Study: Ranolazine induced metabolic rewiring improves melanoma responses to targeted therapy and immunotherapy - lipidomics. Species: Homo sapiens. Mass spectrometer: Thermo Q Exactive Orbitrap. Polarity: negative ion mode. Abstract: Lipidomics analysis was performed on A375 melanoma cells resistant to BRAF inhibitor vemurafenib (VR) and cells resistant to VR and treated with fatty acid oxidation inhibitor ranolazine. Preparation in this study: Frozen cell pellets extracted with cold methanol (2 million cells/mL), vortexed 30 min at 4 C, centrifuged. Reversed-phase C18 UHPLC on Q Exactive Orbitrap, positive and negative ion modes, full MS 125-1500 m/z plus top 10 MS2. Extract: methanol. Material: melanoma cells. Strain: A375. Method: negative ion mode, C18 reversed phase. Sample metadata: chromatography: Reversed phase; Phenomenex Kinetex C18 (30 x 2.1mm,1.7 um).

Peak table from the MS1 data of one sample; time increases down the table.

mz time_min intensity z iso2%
423.3121 2.29 1.4e4 - -
325.2020 2.29 1.3e4 - -
511.3644 2.29 1.2e4 - -
347.2443 2.30 1.3e5 1 -
427.1602 2.30 7.0e4 1 -
129.0909 2.30 7.0e4 - -
215.1286 2.30 5.1e4 - -
401.1640 2.30 5.0e4 - -
197.1178 2.30 4.1e4 - -
337.2155 2.30 3.8e4 - -
585.3648 2.30 2.6e4 - -
395.3172 2.30 2.3e4 - -
312.2630 2.30 2.2e4 - -
461.3497 2.30 2.2e4 - -
333.1922 2.30 1.8e4 - -
357.2651 2.30 1.4e4 - -
381.3015 2.30 1.4e4 - -
525.3805 2.30 1.3e4 - -
453.3952 2.30 1.2e4 - -
528.3101 2.31 8.5e4 1 -
481.2999 2.31 5.6e4 - -
540.3687 2.31 2.8e4 1 -
319.1765 2.31 1.5e4 - -
517.2658 2.31 1.4e4 - -
443.2658 2.31 1.3e4 - -
427.2337 2.31 1.2e4 - -
169.0498 2.31 1.2e4 - -
285.0984 2.31 1.2e4 - -
328.2580 2.31 1.2e4 - -
425.1847 2.31 1.1e4 - -
443.3019 2.32 5.3e4 1 -
568.3629 2.32 4.4e4 1 -
463.2910 2.32 2.5e4 - -
253.1082 2.32 1.5e4 - -
461.2762 2.32 1.3e4 - -
209.1544 2.32 1.3e4 - -
311.2595 2.33 9.1e4 - -
459.3334 2.33 3.6e4 - -
429.2496 2.33 1.7e4 - -
281.1397 2.33 1.5e4 - -
323.2595 2.33 9.5e4 1 -
412.3431 2.33 3.5e4 - -
529.4480 2.33 2.1e4 - -
428.3374 2.33 1.7e4 - -
247.1187 2.34 1.1e5 - -
136.0757 2.34 3.0e4 - -
295.1898 2.34 1.5e4 - -
211.1085 2.34 1.3e4 - -
277.2175 2.35 1.4e5 1 -
309.2052 2.35 7.6e4 - -
564.3675 2.35 3.8e4 - -
225.0250 2.35 2.4e4 - -
370.3049 2.35 2.1e4 - -
240.0587 2.35 1.7e4 - -
141.0546 2.35 1.5e4 - -
466.2943 2.35 5.2e4 - -
395.2442 2.35 4.8e4 - -
551.3825 2.35 4.3e4 - -
183.0041 2.35 1.8e4 - -
409.2963 2.35 1.8e4 - -
594.3784 2.35 1.6e4 - -
160.9346 2.35 1.5e4 - -
233.1029 2.36 4.6e4 - -
671.4178 2.36 3.3e4 - -
734.4129 2.36 2.4e4 - -
311.2959 2.36 1.5e4 - -
219.1752 2.37 6.6e4 - -
599.3801 2.37 1.5e4 - -
209.1180 2.38 1.4e4 - -
493.2661 2.38 1.2e4 - -
457.3177 2.38 1.0e5 1 -
552.3677 2.38 1.9e4 - -
437.3271 2.38 1.9e4 - -
193.0866 2.38 1.1e4 - -
462.2996 2.39 1.6e5 1 -
543.2976 2.39 8.1e4 1 -
387.2756 2.39 4.6e4 - -
219.0872 2.39 2.4e4 - -
509.3847 2.39 1.3e4 - -
373.1510 2.39 1.2e4 - -
461.2915 2.40 2.0e4 - -
339.1822 2.40 1.2e4 - -
481.3534 2.40 1.2e4 - -
325.0788 2.40 4.3e4 - -
498.3907 2.40 1.4e4 - -
438.3696 2.40 1.3e4 - -
517.3020 2.40 1.2e4 - -
437.2905 2.41 1.1e5 1 -
294.1351 2.41 2.0e4 - -
283.2435 2.42 2.3e4 - -
265.2176 2.42 1.8e4 - -
303.1452 2.42 1.5e4 - -
259.9518 2.42 1.4e4 - -
345.1921 2.42 1.4e4 - -
508.3404 2.43 1.9e4 - -
426.3310 2.43 1.7e4 - -
412.3436 2.43 1.5e4 - -
149.0598 2.43 1.4e4 - -
371.2442 2.43 1.3e4 - -
180.9229 2.43 1.3e4 - -
335.2208 2.43 5.4e4 - -
255.2467 2.43 1.9e4 - -
148.0757 2.43 1.8e4 - -
128.0341 2.43 1.3e4 - -
181.9466 2.43 1.2e4 - -
198.9038 2.44 5.2e4 - -
413.2914 2.44 3.2e4 - -
251.0598 2.44 1.7e4 - -
143.0452 2.44 1.4e4 - -
788.5459 2.44 1.4e4 - -
211.1084 2.44 1.2e4 - -
463.3281 2.45 1.6e5 1 -
494.3621 2.45 1.0e5 1 -
450.2994 2.45 5.9e4 1 -
218.8761 2.45 2.0e4 - -
325.2751 2.46 1.5e5 - -
201.8586 2.46 2.0e4 - -
472.3364 2.46 1.4e4 - -
608.3940 2.46 2.1e4 - -
258.9008 2.47 2.7e4 - -
285.2711 2.47 2.6e4 - -
171.5825 2.47 2.5e4 - -
548.4177 2.47 2.3e4 - -
399.2029 2.47 1.9e4 - -
245.8948 2.48 1.5e5 - -
244.8972 2.48 8.7e4 - -
209.9487 2.48 7.2e4 - -
433.3323 2.48 6.5e4 - -
385.2363 2.48 6.0e4 - -
375.2933 2.48 3.6e4 - -
207.1387 2.48 2.9e4 - -
219.8751 2.48 2.6e4 - -
243.9531 2.49 7.7e4 - -
217.8779 2.49 7.1e4 - -
216.8800 2.49 4.4e4 - -
306.1347 2.49 2.9e4 - -
185.9106 2.49 2.8e4 - -
566.3827 2.49 1.3e5 - -
564.3444 2.49 7.0e4 - -
633.5096 2.49 6.1e4 - -
144.8653 2.49 5.9e4 - -
171.8845 2.49 5.6e4 - -
340.2935 2.49 4.0e4 - -
459.2605 2.49 3.9e4 - -
201.9056 2.49 3.7e4 - -
225.9263 2.49 3.7e4 - -
361.2358 2.49 3.3e4 - -
609.5102 2.51 1.3e5 1 -
429.1072 2.51 1.3e5 - -
655.4220 2.51 1.1e5 - -
485.3493 2.51 9.0e4 - -
306.2001 2.51 5.4e4 - -
343.2124 2.51 4.9e4 - -
163.8394 2.51 4.0e4 - -
156.9898 2.51 3.3e4 - -
191.1072 2.51 3.3e4 - -
183.1384 2.51 2.9e4 - -
392.2656 2.52 1.5e5 - -
481.4270 2.52 1.0e5 - -
395.3531 2.52 9.0e4 - -
467.3744 2.52 8.6e4 - -
388.4855 2.52 8.2e4 - -
341.3062 2.52 7.6e4 - -
390.0937 2.52 7.6e4 - -
282.9579 2.52 7.5e4 - -
511.4367 2.52 7.0e4 - -
439.3430 2.52 6.7e4 - -
171.0654 2.52 5.5e4 - -
211.0971 2.52 5.4e4 - -
613.5411 2.52 4.9e4 - -
506.2285 2.52 4.8e4 - -
197.0813 2.52 4.7e4 - -
481.3900 2.52 4.7e4 - -
511.4008 2.52 4.5e4 - -
145.0495 2.52 4.0e4 - -
351.2912 2.52 3.9e4 - -
459.2243 2.52 3.8e4 - -
195.1021 2.52 3.4e4 - -
141.0910 2.52 3.1e4 - -
305.0235 2.52 3.1e4 - -
355.2136 2.52 3.0e4 - -
229.0253 2.52 2.7e4 - -
597.5100 2.53 1.4e5 - -
158.9381 2.53 1.2e5 - -
752.5116 2.53 1.1e5 - -
445.2091 2.53 9.9e4 - -
507.1499 2.53 8.2e4 - -
425.3633 2.53 8.2e4 - -
293.1784 2.53 7.8e4 - -
474.2862 2.53 7.0e4 - -
487.4006 2.53 7.0e4 - -
243.0874 2.53 7.0e4 - -
327.2910 2.53 6.7e4 - -
349.2762 2.53 5.9e4 - -
235.9789 2.53 5.6e4 - -
367.2855 2.53 5.3e4 - -
349.2356 2.53 5.0e4 - -
627.5207 2.53 4.8e4 - -
214.1525 2.53 4.7e4 - -
387.4331 2.53 4.6e4 - -
